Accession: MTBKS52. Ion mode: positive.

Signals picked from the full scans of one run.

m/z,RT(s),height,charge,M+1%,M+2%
502.723,1084,1.4e1,-,-,-
159.965,1085,7.4e1,-,-,-
114.964,1085,6.9e1,-,-,-
293.840,1085,5.9e1,-,-,-
195.918,1085,2.2e1,-,-,-
363.787,1085,2.7e1,-,-,-
140.953,1085,2.4e1,-,-,-
185.958,1086,2.8e1,-,-,-
416.734,1086,1.6e1,-,-,-
646.614,1086,1.4e1,-,-,-
275.888,1086,2.7e1,-,-,-
304.885,1086,2.1e1,-,-,-
144.932,1086,1.7e1,-,-,-
287.883,1087,5.6e1,-,-,-
210.922,1087,2.4e1,-,-,-
363.780,1087,2.3e1,-,-,-
139.962,1088,6.1e1,-,-,-
115.964,1088,5.2e1,-,-,-
259.879,1088,3.5e1,-,-,-
336.852,1088,1.7e1,-,-,-
153.939,1088,1.6e1,-,-,-
140.994,1088,1.6e1,-,-,-
408.782,1089,3.0e1,-,-,-
156.967,1089,2.6e1,-,-,-
310.844,1090,4.2e1,-,-,-
263.858,1090,2.8e1,-,-,-
142.957,1090,5.3e1,-,-,-
126.967,1090,1.5e1,-,-,-
100.508,1091,2.2e1,-,-,-
334.865,1092,3.6e1,-,-,-
410.771,1092,2.7e1,-,-,-
338.837,1092,5.2e1,-,-,-
171.988,1092,1.7e1,-,-,-
256.884,1093,2.0e1,-,-,-
236.934,1093,1.5e1,-,-,-
295.857,1094,1.3e1,-,-,-
159.964,1095,5.8e1,-,-,-
184.978,1095,1.8e1,-,-,-
139.963,1095,5.0e1,-,-,-
241.879,1095,2.1e1,-,-,-
